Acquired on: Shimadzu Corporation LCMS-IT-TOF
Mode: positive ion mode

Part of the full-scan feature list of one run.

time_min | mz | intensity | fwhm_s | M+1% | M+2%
5.10 | 456.987 | 2.1e5 | 8 | - | -
5.13 | 308.078 | 2.0e5 | 5 | - | -
5.15 | 261.007 | 1.1e7 | 9 | 13 | 7
5.15 | 545.002 | 1.1e6 | 8 | 25 | -
5.15 | 261.380 | 2.6e5 | 7 | - | -
5.15 | 435.011 | 1.7e5 | 7 | - | -
5.15 | 261.602 | 1.4e5 | 6 | - | -
5.16 | 523.022 | 1.1e6 | 6 | 17 | 17
5.16 | 246.990 | 8.5e5 | 8 | - | -
5.16 | 340.963 | 2.3e5 | 7 | - | -
5.21 | 493.008 | 1.5e5 | 6 | - | -
5.26 | 274.092 | 4.3e5 | 5 | - | -
5.26 | 232.994 | 1.9e5 | 8 | - | -
5.28 | 230.997 | 4.0e6 | 9 | - | -
5.28 | 377.190 | 1.1e6 | 3 | - | -
5.28 | 484.980 | 3.8e5 | 8 | - | -
5.31 | 186.075 | 2.9e5 | 6 | - | -
5.35 | 158.081 | 3.8e5 | 4 | - | -
5.38 | 324.071 | 1.6e6 | 4 | - | -
5.41 | 305.031 | 6.3e5 | 7 | - | -
5.41 | 303.016 | 4.5e5 | 10 | 10 | -
5.43 | 272.059 | 4.8e5 | 6 | - | -
5.45 | 359.097 | 1.0e6 | 4 | - | -
5.46 | 299.075 | 3.1e5 | 5 | 29 | -
5.48 | 355.066 | 1.3e6 | 5 | - | -
5.48 | 181.049 | 6.5e5 | 4 | - | -
5.48 | 363.108 | 2.9e5 | 5 | - | -
5.50 | 385.089 | 3.5e5 | 6 | - | -
5.51 | 332.045 | 2.3e5 | 6 | - | -
5.53 | 252.037 | 5.8e5 | 4 | - | -
5.55 | 291.108 | 6.2e5 | 4 | - | -
5.55 | 308.117 | 2.0e5 | 5 | - | -
5.55 | 417.172 | 2.0e5 | 6 | - | -
5.56 | 291.014 | 4.1e5 | 10 | - | -
5.56 | 441.113 | 3.0e5 | 6 | - | -
5.60 | 302.031 | 5.0e5 | 6 | - | -
5.61 | 258.991 | 5.5e5 | 4 | 6 | -
5.61 | 309.007 | 5.0e5 | 4 | - | -
5.63 | 204.030 | 7.6e6 | 6 | 11 | -
5.63 | 261.007 | 6.4e6 | 6 | 12 | -
5.63 | 431.050 | 1.6e6 | 6 | 27 | -
5.63 | 409.064 | 1.5e6 | 6 | - | -
5.63 | 160.039 | 1.5e6 | 6 | - | -
5.63 | 525.080 | 3.8e5 | 4 | - | -
5.63 | 391.080 | 2.8e5 | 7 | - | -
5.63 | 232.994 | 2.3e5 | 6 | - | -
5.63 | 263.995 | 2.2e5 | 5 | - | -
5.65 | 230.996 | 3.3e6 | 5 | - | -
5.65 | 317.169 | 2.0e6 | 4 | - | -
5.65 | 158.082 | 1.2e6 | 4 | - | -
5.65 | 286.003 | 7.2e5 | 4 | - | -
5.65 | 293.078 | 5.9e5 | 4 | 8 | -
5.65 | 462.986 | 4.4e5 | 5 | - | -
5.65 | 316.150 | 3.9e5 | 4 | - | -
5.65 | 187.004 | 2.7e5 | 4 | - | -
5.66 | 329.907 | 1.9e5 | 7 | - | -
5.68 | 218.994 | 4.0e5 | 10 | 16 | -
5.70 | 332.048 | 1.5e5 | 8 | - | -
5.71 | 275.021 | 2.7e5 | 6 | - | -
5.73 | 323.133 | 2.2e6 | 4 | - | -
5.73 | 230.011 | 6.6e5 | 5 | - | -
5.73 | 361.106 | 3.2e5 | 5 | - | -
5.73 | 335.132 | 1.7e5 | 5 | - | -
5.75 | 305.032 | 2.3e5 | 5 | - | -
5.78 | 254.013 | 3.7e5 | 5 | - | -
5.80 | 261.004 | 1.5e6 | 7 | 5 | -
5.80 | 345.039 | 1.2e6 | 6 | 15 | -
5.81 | 279.101 | 4.6e5 | 6 | 22 | -
5.81 | 227.995 | 1.6e5 | 9 | - | -
5.85 | 302.035 | 3.6e5 | 5 | - | -
5.86 | 355.064 | 2.5e6 | 5 | - | -
5.88 | 313.054 | 4.0e5 | 6 | - | -
5.90 | 241.034 | 2.8e5 | 4 | - | -
5.90 | 349.140 | 1.4e5 | 9 | - | -
5.91 | 336.119 | 3.0e5 | 6 | - | -
5.96 | 409.081 | 3.8e6 | 3 | 17 | 9
5.96 | 258.991 | 3.5e6 | 7 | 13 | -
5.96 | 248.060 | 2.8e5 | 6 | - | -
6.03 | 371.097 | 1.0e7 | 4 | 18 | -
6.03 | 345.038 | 7.8e5 | 9 | - | -
6.03 | 393.077 | 2.5e5 | 6 | - | -
6.03 | 437.074 | 1.8e5 | 4 | - | -
6.05 | 203.001 | 3.1e5 | 6 | - | -
6.08 | 261.005 | 2.3e6 | 5 | - | -
6.08 | 335.131 | 1.7e5 | 6 | - | -
6.08 | 526.064 | 1.5e5 | 6 | - | -
6.10 | 269.067 | 1.5e6 | 5 | - | -
6.11 | 212.002 | 6.8e6 | 11 | 10 | 7
6.13 | 446.994 | 1.3e6 | 12 | - | -
6.13 | 369.082 | 1.2e6 | 3 | - | -
6.13 | 425.013 | 4.7e5 | 8 | - | -
6.13 | 291.959 | 3.6e5 | 8 | 8 | -
6.15 | 539.097 | 5.1e6 | 3 | 27 | -
6.15 | 406.045 | 9.0e5 | 3 | - | -
6.15 | 448.991 | 1.5e5 | 13 | - | -
6.16 | 230.995 | 7.0e5 | 8 | - | -
6.16 | 303.061 | 6.3e5 | 5 | - | -
6.16 | 516.069 | 6.1e5 | 4 | - | -
6.18 | 537.080 | 1.7e6 | 4 | - | -
6.18 | 305.032 | 6.3e5 | 8 | - | -
6.18 | 490.094 | 5.0e5 | 6 | - | -
6.18 | 258.994 | 3.5e5 | 6 | - | -
6.21 | 247.028 | 1.8e6 | 7 | 8 | 8
6.21 | 447.995 | 2.6e5 | 13 | - | -
6.23 | 248.028 | 1.6e5 | 6 | - | -
6.28 | 411.125 | 1.3e6 | 5 | - | -
6.28 | 624.136 | 9.1e5 | 4 | - | -
6.30 | 478.093 | 5.6e5 | 5 | - | -
6.30 | 503.082 | 1.6e5 | 4 | - | -
6.31 | 609.146 | 3.5e5 | 4 | - | -
6.36 | 506.128 | 6.0e5 | 4 | - | -
6.36 | 518.149 | 3.2e5 | 3 | - | -
6.36 | 507.138 | 1.9e5 | 4 | - | -
6.38 | 308.077 | 1.6e6 | 5 | - | -
6.38 | 521.086 | 4.7e5 | 4 | - | -
6.38 | 556.075 | 2.5e5 | 4 | - | -
6.40 | 568.081 | 2.5e5 | 5 | - | -
6.40 | 512.125 | 2.1e5 | 4 | - | -
6.41 | 260.150 | 2.4e5 | 3 | - | -
6.45 | 554.098 | 4.1e5 | 5 | 29 | -
6.45 | 260.021 | 2.9e5 | 6 | - | -
6.45 | 277.016 | 2.0e5 | 7 | - | -
6.46 | 341.086 | 2.8e6 | 5 | 23 | -
6.50 | 275.023 | 1.8e6 | 10 | 16 | -
6.50 | 451.123 | 3.2e5 | 4 | - | -
6.51 | 350.000 | 4.2e5 | 12 | 6 | -
6.51 | 230.100 | 2.3e5 | 4 | - | -
6.53 | 293.123 | 6.2e5 | 6 | - | -
6.55 | 242.996 | 2.7e6 | 14 | 11 | -
6.55 | 356.096 | 2.1e6 | 4 | - | -
6.55 | 245.010 | 1.7e6 | 6 | 9 | -
6.55 | 399.092 | 1.1e6 | 3 | - | -
6.55 | 646.123 | 2.4e5 | 4 | - | -
6.56 | 357.107 | 2.0e7 | 6 | 33 | 5
6.56 | 433.114 | 5.2e6 | 5 | 22 | -
6.56 | 357.457 | 3.7e5 | 4 | - | -
6.56 | 305.030 | 3.6e5 | 3 | - | -
6.58 | 178.052 | 1.4e7 | 4 | - | -
6.58 | 258.990 | 7.4e6 | 6 | 11 | 7
6.58 | 179.049 | 1.7e6 | 5 | - | -
6.58 | 357.807 | 4.7e5 | 4 | - | -
6.58 | 178.297 | 3.2e5 | 4 | - | -
6.58 | 343.087 | 2.5e5 | 9 | - | -
6.58 | 224.054 | 2.0e5 | 4 | - | -
6.60 | 303.016 | 9.0e5 | 6 | 7 | -
6.60 | 291.015 | 2.1e5 | 5 | - | -
6.61 | 379.088 | 1.1e6 | 7 | - | -
6.61 | 315.016 | 2.2e5 | 6 | - | -
6.61 | 574.111 | 1.4e5 | 8 | - | -
6.66 | 341.085 | 5.9e5 | 8 | - | -
6.68 | 308.098 | 2.4e6 | 5 | - | -
6.70 | 313.083 | 6.6e5 | 5 | - | -
6.70 | 214.999 | 1.6e5 | 6 | - | -
6.71 | 561.216 | 7.9e5 | 4 | - | -
6.73 | 179.034 | 1.5e5 | 5 | - | -
6.75 | 275.023 | 2.8e6 | 11 | 17 | 6
6.75 | 391.127 | 5.9e5 | 4 | - | -
6.76 | 543.023 | 2.9e5 | 9 | - | -
6.76 | 514.020 | 2.6e5 | 9 | - | -
6.78 | 593.151 | 3.0e5 | 7 | - | -
6.83 | 359.096 | 1.0e6 | 5 | - | -
6.88 | 245.014 | 1.0e7 | 15 | 10 | 5
6.88 | 513.013 | 1.4e6 | 7 | 22 | 18
6.88 | 261.007 | 7.1e5 | 7 | - | -
6.88 | 491.031 | 4.2e5 | 7 | - | -
6.88 | 245.375 | 2.4e5 | 8 | - | -
6.88 | 324.967 | 2.2e5 | 6 | - | -
6.88 | 245.301 | 1.9e5 | 10 | - | -
6.88 | 528.986 | 1.9e5 | 7 | - | -
6.90 | 349.998 | 4.0e5 | 9 | - | -
6.91 | 350.000 | 4.5e5 | 10 | - | -
6.91 | 463.089 | 4.3e5 | 4 | - | -
6.91 | 541.008 | 3.3e5 | 12 | - | -
6.95 | 261.090 | 7.7e5 | 5 | 15 | -
6.96 | 383.097 | 1.0e6 | 4 | 19 | -
6.98 | 273.008 | 8.0e6 | 10 | 14 | 8
7.00 | 193.048 | 3.6e5 | 10 | 10 | -
7.05 | 463.086 | 5.2e5 | 5 | - | -
7.06 | 222.024 | 2.5e6 | 5 | - | -
7.08 | 433.115 | 7.7e6 | 4 | 24 | 6
7.10 | 249.008 | 2.7e5 | 11 | - | -
7.10 | 247.005 | 1.7e5 | 6 | - | -
7.11 | 387.165 | 2.7e6 | 4 | 23 | -
7.11 | 300.054 | 1.9e5 | 8 | - | -
7.13 | 327.107 | 4.8e5 | 3 | - | -
7.15 | 317.034 | 2.2e6 | 7 | 18 | -
7.15 | 383.099 | 8.4e5 | 4 | - | -
7.15 | 351.163 | 4.2e5 | 3 | - | -
7.15 | 287.022 | 1.7e5 | 9 | - | -
7.16 | 427.124 | 4.7e5 | 4 | - | -
7.16 | 375.091 | 1.7e5 | 9 | - | -
7.20 | 341.086 | 3.9e6 | 5 | 17 | -
7.20 | 443.165 | 1.1e6 | 5 | - | -
7.21 | 623.124 | 7.0e5 | 6 | 30 | -
7.21 | 371.128 | 1.5e5 | 8 | - | -
7.23 | 621.109 | 8.0e5 | 4 | 35 | -
7.23 | 305.068 | 7.2e5 | 7 | - | -
7.25 | 455.069 | 1.5e6 | 8 | 19 | 11
7.25 | 447.096 | 2.1e5 | 3 | - | -
7.28 | 429.139 | 1.2e6 | 3 | - | -
7.30 | 385.113 | 2.7e6 | 4 | - | -
7.31 | 433.115 | 1.5e7 | 4 | 23 | -
7.31 | 433.497 | 2.6e5 | 4 | - | -
7.33 | 443.166 | 1.2e7 | 4 | 21 | -
7.33 | 255.049 | 2.6e5 | 4 | - | -
7.35 | 387.165 | 8.6e6 | 3 | 21 | -
7.35 | 250.072 | 1.8e6 | 4 | - | -
7.35 | 377.142 | 3.7e5 | 5 | - | -
7.35 | 242.994 | 2.4e5 | 6 | - | -
7.36 | 248.096 | 2.4e5 | 5 | - | -
7.36 | 238.071 | 1.9e5 | 5 | - | -
7.38 | 385.141 | 1.5e7 | 4 | - | -
7.38 | 287.024 | 9.1e6 | 5 | 14 | 6
7.38 | 192.066 | 5.6e6 | 4 | 13 | -
7.38 | 319.138 | 2.6e6 | 5 | - | -
7.38 | 609.144 | 1.7e6 | 4 | 29 | -
7.38 | 463.086 | 1.4e6 | 4 | - | -
7.38 | 338.087 | 1.2e6 | 4 | - | -
7.38 | 202.999 | 8.7e5 | 10 | 6 | -
7.38 | 385.598 | 3.4e5 | 4 | - | -
7.40 | 399.163 | 1.5e6 | 3 | - | -
7.40 | 364.015 | 5.2e5 | 13 | - | -
7.40 | 417.172 | 2.0e5 | 6 | - | -
7.41 | 273.090 | 7.2e5 | 5 | - | -
7.43 | 449.241 | 2.5e6 | 4 | 24 | -
7.43 | 256.066 | 1.5e5 | 6 | - | -
7.45 | 278.106 | 1.1e6 | 6 | - | -
7.45 | 383.048 | 2.0e5 | 6 | - | -
7.45 | 331.145 | 1.6e5 | 5 | - | -
7.46 | 421.137 | 3.0e6 | 3 | - | -
7.46 | 411.083 | 5.2e5 | 6 | - | -
7.46 | 320.114 | 2.1e5 | 7 | - | -
7.50 | 301.039 | 1.0e6 | 7 | - | -
7.50 | 263.022 | 5.8e5 | 8 | - | -
7.50 | 222.031 | 2.1e5 | 4 | - | -
7.51 | 339.052 | 4.3e5 | 5 | - | -
7.51 | 433.112 | 2.5e5 | 8 | - | -
7.55 | 401.179 | 6.6e5 | 5 | - | -
7.56 | 407.148 | 3.1e5 | 4 | - | -
7.58 | 295.131 | 4.9e6 | 3 | - | -
7.58 | 307.085 | 2.3e5 | 6 | - | -
7.60 | 259.026 | 7.0e5 | 6 | - | -
7.61 | 335.121 | 2.6e5 | 6 | - | -
7.61 | 331.052 | 2.4e5 | 5 | - | -
7.61 | 477.105 | 1.6e5 | 5 | - | -
7.63 | 389.178 | 1.2e6 | 8 | - | -
7.65 | 301.140 | 1.4e6 | 4 | - | -
7.66 | 363.154 | 1.6e5 | 9 | - | -
7.70 | 336.071 | 3.0e6 | 4 | 18 | -
7.70 | 371.133 | 2.4e6 | 8 | - | -
7.70 | 399.163 | 1.0e6 | 4 | - | -
7.70 | 353.031 | 7.1e5 | 8 | - | -
7.70 | 334.130 | 2.7e5 | 6 | - | -
7.71 | 401.182 | 2.7e6 | 7 | - | -
7.73 | 275.021 | 2.2e5 | 8 | - | -
7.76 | 289.037 | 1.7e6 | 7 | 16 | -
7.76 | 485.112 | 3.1e5 | 8 | - | -
7.76 | 246.990 | 2.3e5 | 6 | - | -
7.78 | 399.163 | 8.1e5 | 4 | - | -
7.78 | 447.155 | 7.7e5 | 4 | - | -
7.78 | 425.155 | 7.7e5 | 5 | - | -
7.78 | 335.126 | 2.4e5 | 8 | - | -
7.80 | 579.172 | 2.4e6 | 4 | - | -
7.80 | 387.165 | 2.3e6 | 3 | - | -
7.81 | 317.032 | 7.7e5 | 6 | - | -
7.85 | 366.119 | 1.1e6 | 4 | - | -
7.85 | 293.015 | 9.7e5 | 7 | - | -
7.85 | 551.147 | 3.3e5 | 4 | - | -
7.85 | 346.092 | 1.5e5 | 4 | - | -
7.86 | 495.527 | 1.9e5 | 4 | - | -
7.88 | 495.119 | 1.3e7 | 4 | 26 | 9
7.88 | 348.087 | 6.8e6 | 5 | 16 | -
7.88 | 683.134 | 5.2e5 | 3 | - | -
7.88 | 370.069 | 5.1e5 | 6 | - | -
7.88 | 283.988 | 1.7e5 | 11 | - | -
7.90 | 449.112 | 1.7e5 | 6 | - | -
7.91 | 331.102 | 1.6e5 | 4 | - | -
7.95 | 429.084 | 8.7e6 | 4 | 24 | 4
7.95 | 187.005 | 7.1e5 | 8 | - | -
7.96 | 307.137 | 1.4e6 | 7 | 19 | -
7.96 | 373.113 | 2.5e5 | 7 | - | -
7.98 | 397.185 | 9.0e5 | 5 | - | -
7.98 | 225.111 | 3.7e5 | 7 | - | -
8.00 | 283.082 | 3.1e6 | 4 | - | -
8.00 | 170.082 | 2.3e5 | 4 | - | -
8.00 | 419.191 | 1.8e5 | 6 | - | -
8.01 | 337.035 | 3.3e6 | 8 | 21 | 10
8.03 | 337.037 | 3.7e6 | 8 | 18 | 9
8.03 | 214.106 | 4.0e5 | 7 | - | -
8.05 | 328.100 | 5.8e5 | 4 | - | -
8.05 | 317.125 | 2.6e5 | 5 | - | -
8.06 | 367.009 | 8.8e5 | 8 | - | -
8.08 | 325.092 | 1.2e6 | 5 | - | -
8.08 | 435.142 | 8.7e5 | 3 | - | -
8.10 | 308.037 | 5.1e5 | 4 | - | -
8.10 | 194.045 | 2.6e5 | 4 | - | -
8.16 | 459.094 | 3.1e6 | 4 | - | -
8.18 | 357.199 | 2.1e6 | 3 | - | -
8.20 | 369.201 | 2.8e6 | 4 | 20 | -
8.20 | 184.097 | 2.5e6 | 4 | 4 | -
8.20 | 399.161 | 4.9e5 | 6 | - | -
8.21 | 416.182 | 3.0e6 | 4 | - | -
8.21 | 431.098 | 2.5e6 | 3 | 18 | -
8.23 | 231.076 | 2.0e6 | 4 | - | -
8.23 | 337.035 | 1.7e6 | 8 | 20 | -
8.23 | 464.165 | 1.4e6 | 4 | - | -
8.23 | 485.145 | 9.6e5 | 4 | - | -
8.23 | 248.005 | 8.3e5 | 5 | - | -
8.23 | 365.035 | 6.4e5 | 5 | - | -
8.23 | 456.152 | 2.4e5 | 4 | - | -
8.23 | 403.193 | 2.3e5 | 6 | - | -
8.28 | 449.237 | 3.4e5 | 6 | - | -
8.30 | 245.010 | 1.5e5 | 8 | - | -
8.31 | 254.050 | 2.7e5 | 8 | - | -
8.31 | 372.063 | 2.2e5 | 5 | - | -
8.31 | 340.182 | 2.0e5 | 5 | - | -
8.31 | 433.113 | 1.9e5 | 6 | - | -
8.33 | 293.014 | 1.0e6 | 7 | - | -
8.33 | 401.179 | 7.4e5 | 12 | 27 | -
8.33 | 399.161 | 6.8e5 | 6 | - | -
8.33 | 301.036 | 3.6e5 | 6 | - | -
8.35 | 295.130 | 2.5e6 | 5 | - | -
8.36 | 483.096 | 6.6e6 | 5 | 24 | 10
8.36 | 263.088 | 1.8e5 | 3 | - | -
8.36 | 215.088 | 1.7e5 | 5 | - | -
8.38 | 241.107 | 2.9e6 | 5 | 13 | -
8.45 | 345.204 | 1.4e7 | 4 | 20 | 3
8.45 | 172.098 | 6.0e6 | 4 | - | -
8.45 | 367.182 | 1.0e6 | 6 | - | -
8.45 | 268.065 | 3.7e5 | 4 | - | -
8.45 | 345.543 | 2.6e5 | 4 | - | -
8.45 | 324.920 | 2.5e5 | 6 | - | -
8.45 | 322.923 | 2.3e5 | 6 | - | -
8.45 | 309.101 | 1.5e5 | 5 | - | -
8.45 | 218.100 | 1.5e5 | 6 | - | -
8.46 | 246.992 | 2.0e5 | 7 | - | -
8.48 | 491.154 | 3.9e5 | 3 | - | -
8.48 | 489.075 | 1.9e5 | 6 | - | -
8.48 | 371.127 | 1.9e5 | 5 | - | -
8.51 | 347.134 | 2.3e5 | 6 | - | -
8.55 | 513.106 | 4.6e5 | 5 | - | -
8.55 | 219.122 | 3.8e5 | 4 | - | -
8.55 | 253.017 | 2.1e5 | 7 | - | -
8.56 | 334.130 | 2.9e5 | 4 | - | -
8.58 | 242.137 | 1.6e6 | 8 | 14 | -
8.58 | 473.075 | 5.2e5 | 4 | 13 | -
8.58 | 498.200 | 2.8e5 | 5 | - | -
8.61 | 569.099 | 2.1e5 | 9 | - | -
8.66 | 374.133 | 2.5e6 | 4 | - | -
8.66 | 380.171 | 3.6e5 | 5 | - | -
8.70 | 359.132 | 2.5e5 | 5 | 21 | -
8.71 | 429.083 | 1.5e6 | 4 | - | -
8.71 | 431.096 | 4.4e5 | 4 | - | -
8.71 | 451.066 | 2.2e5 | 4 | - | -
8.73 | 279.042 | 1.7e5 | 4 | - | -
8.78 | 283.988 | 1.8e5 | 33 | - | -
8.80 | 401.181 | 1.3e6 | 5 | - | -
8.80 | 275.103 | 3.7e5 | 4 | - | -
8.80 | 309.096 | 2.8e5 | 9 | 14 | -
8.80 | 489.138 | 1.8e5 | 7 | 27 | -
8.81 | 403.180 | 2.2e5 | 6 | - | -
8.81 | 459.152 | 1.5e5 | 5 | - | -
8.85 | 433.110 | 2.9e5 | 3 | - | -
8.85 | 217.106 | 2.6e5 | 4 | - | -
8.86 | 431.099 | 1.9e6 | 4 | - | -
8.86 | 234.973 | 4.1e5 | 9 | - | -
8.91 | 242.139 | 9.9e5 | 5 | - | -
8.93 | 403.195 | 1.6e6 | 4 | 26 | -
8.95 | 635.199 | 1.3e6 | 4 | 33 | -
8.96 | 399.161 | 5.8e5 | 6 | - | -
8.98 | 498.077 | 2.1e5 | 9 | - | -
9.00 | 206.081 | 2.1e6 | 4 | - | -
9.01 | 347.133 | 8.1e5 | 4 | - | -
9.01 | 217.106 | 7.3e5 | 3 | - | -
9.01 | 481.101 | 1.7e5 | 5 | - | -
9.03 | 734.883 | 8.4e5 | 4 | 91 | -
9.03 | 497.076 | 7.9e5 | 12 | - | -
9.03 | 557.136 | 2.1e5 | 11 | 25 | -
9.05 | 361.148 | 4.2e5 | 10 | - | -
9.05 | 242.139 | 4.1e5 | 4 | - | -
9.08 | 399.164 | 4.6e5 | 4 | - | -
9.10 | 337.038 | 2.2e5 | 9 | - | -
9.13 | 281.114 | 2.0e6 | 5 | - | -
9.13 | 359.132 | 2.2e5 | 8 | - | -
9.15 | 457.170 | 7.6e5 | 4 | - | -
9.15 | 218.048 | 4.3e5 | 5 | - | -
9.16 | 447.093 | 8.0e6 | 5 | 20 | 4
9.16 | 445.078 | 3.4e6 | 4 | 27 | -
9.16 | 893.180 | 3.1e5 | 5 | - | -
9.16 | 489.139 | 3.1e5 | 4 | - | -
9.16 | 276.092 | 1.6e5 | 4 | - | -
9.16 | 248.991 | 1.6e5 | 6 | - | -
9.18 | 237.040 | 1.1e6 | 7 | - | -
9.23 | 383.170 | 1.8e6 | 3 | - | -
9.25 | 375.126 | 1.4e5 | 8 | - | -
9.28 | 385.183 | 3.2e5 | 7 | - | -
9.30 | 435.224 | 5.5e5 | 4 | - | -
9.30 | 489.138 | 3.9e5 | 3 | - | -
9.31 | 321.009 | 2.7e5 | 7 | - | -
9.31 | 347.169 | 1.9e5 | 5 | - | -
